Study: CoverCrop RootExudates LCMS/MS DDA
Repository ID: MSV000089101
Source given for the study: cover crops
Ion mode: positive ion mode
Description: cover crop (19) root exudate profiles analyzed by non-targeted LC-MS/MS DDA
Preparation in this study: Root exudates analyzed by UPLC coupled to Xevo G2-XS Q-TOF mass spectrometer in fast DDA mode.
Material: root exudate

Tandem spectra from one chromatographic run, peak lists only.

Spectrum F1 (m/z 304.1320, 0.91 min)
60.059;4
70.065;100
72.083;5
85.029;4
95.067;4
112.087;64
124.084;5
140.964;5
143.063;4
143.118;6
155.092;30
155.102;24
156.099;16
160.079;5
161.119;4
163.073;8
183.120;6
185.088;4
202.134;6
239.133;5
242.058;5
258.137;5

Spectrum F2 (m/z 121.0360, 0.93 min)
51.025;3
65.037;3
66.050;5
67.046;4
77.039;100
78.040;5
78.045;18
78.051;5
79.053;15
91.052;20
91.058;31
93.073;5
94.040;5
94.047;5
102.047;13
102.055;8
103.056;28
103.065;7
106.062;12
106.068;36
107.073;16

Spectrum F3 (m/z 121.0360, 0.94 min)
65.046;6
77.040;100
79.053;5
91.055;14
94.041;6
95.066;4
101.045;4
102.055;3
103.052;9
103.060;5
104.058;3
104.063;3
106.065;9
106.072;5
107.067;3
107.074;19

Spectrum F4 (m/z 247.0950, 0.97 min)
55.055;12
69.067;13
72.083;16
84.042;17
84.048;18
86.098;100
102.054;7
108.045;6
119.017;35
129.065;10
130.047;10
130.052;33
134.047;10
138.090;7
138.097;6
149.076;6
170.037;5
183.115;11
184.095;5
184.101;14
201.159;7
219.112;6

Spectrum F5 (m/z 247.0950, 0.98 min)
67.054;6
69.072;8
72.078;11
84.038;5
84.047;27
85.029;9
86.095;100
88.025;5
116.070;5
118.090;9
119.013;13
119.021;21
128.075;5
129.064;6
130.048;20
130.054;8
156.064;6
157.087;6
182.133;5
184.110;6
201.155;15
201.167;8

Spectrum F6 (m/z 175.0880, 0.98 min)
60.055;12
68.047;6
70.067;100
71.066;17
72.082;7
72.087;8
73.010;7
79.056;11
104.045;5
112.063;5
116.976;7
128.052;9
130.059;5
130.070;11
130.094;6
134.094;5
148.072;5
158.054;6
158.101;6
159.083;5
161.054;7
170.893;5

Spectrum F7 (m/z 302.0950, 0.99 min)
68.051;7
81.036;8
84.043;12
110.057;39
110.066;84
111.043;7
114.055;26
115.086;8
122.058;15
122.062;8
125.064;8
127.091;7
128.071;100
130.053;12
131.046;8
140.077;8
156.062;19
157.072;8
210.126;9
238.925;13
239.102;40
239.787;10

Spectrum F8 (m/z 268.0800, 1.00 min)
97.053;4
114.055;9
119.036;4
121.013;4
127.074;38
136.061;100
139.073;68
140.075;5

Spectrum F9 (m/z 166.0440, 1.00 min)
77.038;20
79.052;6
79.056;4
84.959;26
91.055;6
93.001;5
94.044;6
103.055;90
104.052;7
104.064;5
107.059;5
108.041;5
110.032;10
110.038;45
120.078;76
120.087;63
134.044;5
135.033;100
136.037;5
148.074;7
149.045;62
150.056;5

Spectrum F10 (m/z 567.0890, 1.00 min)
132.106;13
167.996;4
179.998;4
180.013;5
183.066;4
211.041;5
258.007;5
260.142;4
283.086;4
285.018;5
303.027;100
303.041;95
304.027;5
304.038;6
415.060;4
421.026;4
432.094;10
433.085;10
438.058;10
438.078;17
548.202;4
549.101;4

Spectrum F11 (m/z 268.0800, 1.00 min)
84.042;3
84.048;4
97.053;5
114.055;7
119.034;4
121.013;5
127.072;38
127.079;12
136.062;100
136.070;30
137.066;4
139.073;69
142.051;3

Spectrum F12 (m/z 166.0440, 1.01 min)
77.040;25
79.059;19
84.958;10
84.963;9
91.052;9
93.067;9
93.072;8
94.065;8
103.055;100
107.038;5
107.043;10
110.036;38
118.061;5
120.079;71
120.086;62
121.054;6
121.079;5
121.089;6
123.049;5
135.031;77
136.039;8
149.046;71

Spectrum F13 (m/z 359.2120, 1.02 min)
86.097;31
102.111;11
127.059;9
130.099;14
133.112;10
135.082;9
143.121;13
157.135;56
158.094;48
159.099;14
165.067;12
170.049;9
170.996;11
175.120;100
181.065;9
197.016;9
200.149;13
221.173;12
229.126;20
229.134;13
242.073;10
253.099;9

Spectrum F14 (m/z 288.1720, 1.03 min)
60.055;4
70.065;58
86.096;5
97.077;4
98.060;4
112.087;27
112.095;7
116.068;13
116.076;7
125.071;4
130.095;5
130.102;4
158.090;14
158.099;4
175.120;100
208.144;4
212.123;4
212.132;4
228.170;10
229.152;10
254.147;9
271.180;20

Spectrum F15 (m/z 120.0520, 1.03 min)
77.039;100
78.039;4
91.053;28
91.060;17
92.058;13
93.069;7
102.043;5
102.049;6
103.054;64
103.063;25
118.070;19
120.055;3

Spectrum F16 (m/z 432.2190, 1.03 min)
103.057;8
119.078;7
126.058;7
127.051;13
132.099;13
132.107;9
170.045;25
170.056;37
192.034;6
197.117;13
232.022;6
237.023;8
241.135;19
242.134;8
256.134;8
268.170;6
281.210;7
301.141;100
302.150;33
302.159;11
344.974;7
374.190;8

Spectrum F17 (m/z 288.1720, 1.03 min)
70.064;93
70.068;75
98.060;18
112.082;25
112.090;21
115.089;11
116.070;20
116.078;22
130.096;13
140.081;16
157.113;13
158.094;45
166.123;11
175.115;47
175.123;100
208.146;11
212.130;26
228.168;28
229.151;12
229.167;13
254.144;14
271.180;23

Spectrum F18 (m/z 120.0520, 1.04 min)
65.040;4
77.039;100
78.045;6
91.047;6
91.055;30
92.051;5
102.049;7
103.053;55
103.060;13
104.060;6
117.060;6
118.066;10

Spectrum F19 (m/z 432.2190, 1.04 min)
120.092;5
129.106;8
132.095;6
170.050;25
181.098;5
187.079;5
191.035;6
211.053;5
230.036;7
239.048;7
241.133;17
265.042;6
279.157;6
289.131;5
300.212;5
301.143;100
302.149;11
314.185;5
319.385;6
329.231;5
396.121;5
415.100;6

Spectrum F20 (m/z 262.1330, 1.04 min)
96.043;6
97.028;29
112.108;4
112.115;3
115.040;10
127.035;4
127.045;5
144.064;14
144.076;8
162.075;7
199.108;3
226.148;7
244.155;100
245.155;8

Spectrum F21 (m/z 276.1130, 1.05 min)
84.040;15
84.047;18
86.097;44
87.035;19
88.044;19
97.034;16
98.094;20
120.081;16
128.102;15
132.047;15
136.039;14
140.106;16
143.057;46
144.112;21
164.109;18
173.124;28
175.098;17
183.119;17
200.086;15
212.130;64
212.144;20
230.140;100

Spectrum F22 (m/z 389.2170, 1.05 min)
70.064;15
86.095;30
110.071;18
110.076;15
128.082;25
132.103;31
142.124;19
159.101;13
169.140;23
175.118;61
181.109;13
187.145;100
208.148;15
210.144;30
225.175;22
288.203;16
308.133;19
343.144;19
344.158;17
345.152;38
345.164;15
345.231;23

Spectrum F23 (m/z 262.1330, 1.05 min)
69.038;4
81.032;4
96.045;8
97.031;33
98.031;3
102.054;6
108.048;4
112.116;4
115.037;11
115.044;7
126.058;8
127.036;11
127.045;5
144.061;17
144.071;22
145.056;4
171.078;4
226.146;21
244.154;100
245.157;7

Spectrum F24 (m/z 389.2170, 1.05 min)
70.065;22
86.102;12
116.079;12
129.097;12
137.094;16
140.025;11
140.060;11
142.132;13
156.117;16
158.085;12
175.120;100
187.141;23
187.150;84
219.169;15
225.172;16
242.197;10
251.197;11
259.137;13
343.143;26
345.143;21
345.158;44
373.118;12

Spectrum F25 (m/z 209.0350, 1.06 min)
93.044;27
93.058;12
94.028;12
95.062;34
103.055;16
118.068;29
120.016;16
120.057;100
122.072;32
134.039;16
146.058;40
146.069;12
148.058;13
148.116;11
149.025;20
150.056;38
150.065;16
162.092;21
163.026;11
163.066;40
164.030;17
180.105;15

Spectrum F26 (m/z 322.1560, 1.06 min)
70.068;10
86.093;7
86.098;10
103.054;7
114.097;8
115.077;8
115.086;6
116.066;16
119.018;10
120.081;100
121.082;10
130.045;8
130.092;8
157.060;10
158.092;12
175.119;75
176.038;8
190.097;20
192.104;9
236.090;14
245.092;7
270.129;12

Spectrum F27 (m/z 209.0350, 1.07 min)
93.007;13
93.042;11
93.048;24
94.030;21
95.056;21
95.062;19
103.049;12
103.055;11
108.046;16
117.057;24
120.017;39
120.027;21
120.053;91
121.082;10
122.071;49
135.032;10
136.056;11
146.062;100
150.053;15
163.023;30
163.034;17
163.067;10

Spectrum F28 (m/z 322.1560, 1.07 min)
70.063;5
70.069;10
86.093;4
114.064;9
114.102;7
116.060;4
120.081;100
120.090;20
128.071;6
130.099;13
149.022;8
149.028;5
151.099;5
158.087;6
158.094;17
161.073;5
172.125;5
175.118;31
180.079;4
190.095;7
263.134;4
305.158;5

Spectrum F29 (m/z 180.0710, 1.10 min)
71.062;7
71.989;9
77.046;7
79.058;24
91.059;6
94.071;9
96.048;9
110.065;6
115.958;27
120.079;9
120.087;8
121.088;11
133.971;11
133.978;6
134.057;7
134.098;34
135.105;100
135.114;24
144.044;5
162.087;5
163.097;7
163.122;7

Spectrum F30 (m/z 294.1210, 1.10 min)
86.093;15
88.038;13
98.098;9
98.107;8
116.109;7
120.081;8
128.103;10
130.030;10
132.100;7
143.054;11
144.104;8
148.037;9
164.107;9
168.102;11
174.052;15
186.055;33
210.109;9
212.126;31
230.140;100
231.139;10
232.060;12
258.135;23

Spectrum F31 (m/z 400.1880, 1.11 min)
86.097;100
125.097;8
131.049;8
132.096;21
132.104;62
133.111;13
136.063;11
138.061;9
155.031;7
166.126;10
168.927;14
168.983;8
171.064;10
175.124;8
180.979;7
190.037;11
201.017;15
204.079;13
225.082;10
245.103;24
309.084;8
357.118;8

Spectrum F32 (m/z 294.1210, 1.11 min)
86.096;23
97.032;12
98.095;10
112.044;15
116.112;9
127.038;12
132.101;14
143.059;13
144.100;13
148.040;12
161.067;21
168.100;14
174.056;25
186.056;91
212.126;29
212.134;9
230.138;100
230.151;14
231.144;13
232.063;21
258.136;54
258.152;12

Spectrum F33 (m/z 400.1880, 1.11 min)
86.096;65
86.102;33
112.087;12
116.089;7
132.104;100
133.110;7
159.085;24
177.052;9
177.066;13
195.056;14
206.066;10
216.094;8
221.085;41
222.974;7
228.059;7
246.080;8
256.058;16
308.164;7
337.044;9
348.198;8
384.142;13
391.171;11

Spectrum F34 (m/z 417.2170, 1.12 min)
87.047;9
111.066;9
114.109;8
121.091;22
158.095;32
171.124;9
175.112;19
175.123;34
183.082;12
185.161;9
197.130;9
215.141;25
225.169;26
242.978;14
265.949;15
267.042;9
286.122;9
288.209;100
295.981;16
382.126;9
382.205;11
400.207;10

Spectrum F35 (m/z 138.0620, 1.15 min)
77.038;100
77.046;27
78.045;8
79.056;7
80.055;6
91.055;93
92.050;7
92.059;14
93.070;66
93.075;19
94.061;18
94.066;9
95.072;10
96.074;10
103.056;29
104.048;11
105.055;6
108.087;14
119.074;7
120.079;42
120.086;47
121.095;10

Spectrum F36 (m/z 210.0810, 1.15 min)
91.053;22
94.068;13
118.067;32
120.017;9
120.080;18
122.099;12
122.106;9
134.094;10
135.102;20
137.038;13
146.060;100
147.012;8
148.080;9
148.107;8
150.054;29
150.065;16
162.092;60
163.098;10
164.028;8
180.102;28
192.099;11
192.107;14

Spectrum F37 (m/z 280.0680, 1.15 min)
91.057;13
125.025;5
126.063;9
130.046;10
130.058;6
131.050;8
134.097;6
136.078;21
139.069;6
139.077;10
158.085;8
164.117;10
174.053;9
189.016;5
190.090;10
192.095;8
201.046;59
201.057;10
202.051;100
203.054;9
206.082;18
234.118;5

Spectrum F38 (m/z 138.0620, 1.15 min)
65.039;15
77.040;95
77.045;25
79.055;19
80.058;29
91.055;82
92.050;8
93.072;87
94.065;31
94.071;33
95.074;14
96.049;11
96.073;10
96.080;6
97.051;6
103.052;19
104.058;6
118.066;14
120.078;34
120.083;100
121.039;7
121.085;7

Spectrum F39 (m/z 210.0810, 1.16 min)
103.054;10
117.057;11
118.066;17
120.083;8
122.060;13
123.071;9
125.073;8
131.077;9
133.053;8
134.093;23
135.107;8
146.060;100
147.103;10
148.114;15
150.058;43
162.091;47
162.102;10
164.071;18
166.085;8
167.091;7
177.110;11
180.101;29

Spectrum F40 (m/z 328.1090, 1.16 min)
107.054;19
120.082;72
124.037;17
127.047;20
132.084;100
143.062;16
144.078;14
144.085;15
149.059;14
156.083;26
161.074;16
166.073;18
166.084;27
181.071;14
183.068;16
200.057;16
204.100;16
228.102;30
244.101;19
246.110;33
264.121;79
292.121;65

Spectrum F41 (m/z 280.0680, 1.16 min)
81.045;4
91.054;6
114.090;3
116.079;10
119.045;5
124.073;5
130.052;3
136.071;8
136.078;12
153.056;3
169.015;8
175.084;3
179.085;4
183.130;4
201.040;9
201.048;28
202.051;100
203.045;3
206.086;14
209.897;6
226.104;3
241.148;3

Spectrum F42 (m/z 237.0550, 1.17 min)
108.081;13
110.068;6
114.050;6
119.033;6
120.082;7
122.097;18
128.046;27
128.054;25
146.061;100
146.098;7
147.064;8
149.116;6
155.003;5
158.098;4
175.118;4
176.109;5
191.112;10
191.131;4
192.090;10
192.106;13
192.124;10
220.121;6

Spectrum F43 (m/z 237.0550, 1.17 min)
68.052;8
84.964;9
96.085;14
97.084;13
109.073;8
122.095;19
123.094;22
128.051;13
146.059;100
146.070;15
146.100;25
147.060;8
160.110;8
164.069;12
174.103;10
177.104;20
178.157;9
179.080;8
191.118;42
201.064;11
202.128;9
223.078;10

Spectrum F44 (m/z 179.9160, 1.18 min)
71.993;6
77.042;5
91.024;6
94.077;4
94.975;6
96.038;4
96.045;5
107.053;4
109.076;4
111.072;6
115.962;10
120.079;11
121.090;18
122.097;4
122.102;6
133.974;58
133.983;11
134.094;23
134.102;7
135.106;100
136.117;7
162.094;20

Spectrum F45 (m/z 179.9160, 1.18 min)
58.996;7
69.076;15
71.997;7
77.036;7
79.056;6
91.057;6
115.962;12
115.968;13
118.073;6
120.080;23
120.087;20
121.087;32
121.093;14
122.091;8
122.102;25
132.961;6
133.970;27
134.098;43
135.104;100
136.101;6
136.111;9
162.029;5

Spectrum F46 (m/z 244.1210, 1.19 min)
70.065;100
112.087;24
155.094;42

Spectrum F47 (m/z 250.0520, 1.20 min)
69.038;6
84.050;9
85.027;10
85.032;7
101.016;6
101.071;6
122.025;6
122.092;11
122.100;39
130.048;13
136.056;7
136.063;9
149.070;9
158.067;16
172.064;6
177.066;7
178.104;7
186.070;10
187.098;6
191.094;7
204.078;100
209.058;7

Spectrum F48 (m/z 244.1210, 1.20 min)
70.065;100
97.030;5
112.089;29
113.070;5
155.095;37
184.121;7

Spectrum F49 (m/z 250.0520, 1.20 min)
84.048;11
85.028;17
111.049;22
112.077;11
122.099;100
123.952;14
125.063;13
130.046;13
130.054;33
136.059;19
148.085;28
158.074;20
159.060;12
174.061;13
176.076;13
177.068;15
182.067;12
186.056;13
190.086;11
192.096;11
204.076;84
204.087;28

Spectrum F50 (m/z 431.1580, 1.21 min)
104.113;4
132.010;5
133.018;9
166.079;4
199.047;3
208.066;5
223.072;4
226.069;3
238.096;5
247.125;5
251.093;100
286.068;15
286.081;27
289.124;4
296.151;10
300.118;4
319.048;4
329.109;5
347.182;3
348.077;4
353.141;4
364.035;4

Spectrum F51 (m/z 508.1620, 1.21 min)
123.045;5
130.095;3
183.065;100
183.074;63
184.074;11
219.024;3
225.080;4
279.113;3
320.136;3
345.118;63
346.125;6
369.053;7
376.151;5

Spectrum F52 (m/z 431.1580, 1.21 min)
72.084;4
114.104;3
132.008;5
141.065;4
147.078;3
167.070;12
173.134;4
175.063;3
207.061;3
207.068;8
251.089;100
251.101;33
252.097;17
286.060;8
286.073;21
286.084;15
287.071;3
287.087;7
304.138;5
311.155;5
396.243;5
414.168;3

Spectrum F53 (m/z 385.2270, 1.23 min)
70.067;29
112.076;8
112.089;9
116.076;11
128.090;10
157.109;16
158.093;27
175.119;100
182.027;11
183.143;13
183.156;35
206.163;12
228.170;16
247.010;10
271.192;15
278.142;22
288.199;15
295.121;10
296.185;10
339.070;11
368.224;29
368.240;17

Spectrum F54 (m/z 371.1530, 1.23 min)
84.079;18
108.049;8
114.028;7
123.042;10
128.072;7
130.084;100
146.039;8
147.108;8
147.114;21
155.072;14
158.044;8
175.126;16
183.055;33
183.067;67
198.149;7
212.130;15
213.091;17
214.112;7
215.176;10
225.076;90
273.144;11
273.156;9

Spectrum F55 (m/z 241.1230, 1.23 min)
58.065;19
58.072;5
70.064;15
84.044;5
84.050;10
84.081;36
95.018;5
97.077;5
98.099;9
100.113;5
105.118;6
128.106;29
141.075;5
144.097;5
144.106;10
150.088;8
157.089;6
168.103;11
179.073;6
196.101;100
197.097;9
213.164;8

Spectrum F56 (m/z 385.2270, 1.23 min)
70.068;9
110.069;13
132.050;12
134.070;8
140.075;22
152.037;11
156.085;15
156.121;10
158.090;23
175.118;100
183.077;11
183.146;43
183.156;37
184.157;15
195.037;10
211.141;12
213.090;8
241.125;9
250.102;8
271.183;8
306.161;10
368.231;14

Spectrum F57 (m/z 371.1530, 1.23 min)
84.079;13
84.086;22
84.090;12
123.043;7
129.104;8
130.086;100
147.112;20
149.068;5
155.070;21
173.078;5
178.088;10
180.084;6
183.064;65
184.069;7
225.073;42
225.084;36
240.183;10
259.034;6
268.114;5
289.110;7
293.999;7
300.161;5

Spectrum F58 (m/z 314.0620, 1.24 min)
97.025;4
97.032;13
111.041;3
112.096;4
119.033;3
130.047;5
136.057;34
136.065;100
140.964;6
142.075;4
148.065;3
163.123;3
164.051;6
209.074;3
227.048;4
232.091;8
242.076;6

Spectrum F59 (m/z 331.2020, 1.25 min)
66.045;13
83.090;14
84.079;82
84.084;34
87.102;10
100.111;14
126.060;13
129.104;100
136.045;10
144.068;17
147.126;20
151.053;13
156.068;10
163.076;10
215.041;11
218.149;13
227.089;12
235.172;10
238.100;33
239.142;10
297.077;14
322.237;10

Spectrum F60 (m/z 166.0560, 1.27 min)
77.039;13
79.053;4
91.051;4
91.056;7
93.070;7
103.054;100
104.059;7
120.081;85
121.083;8
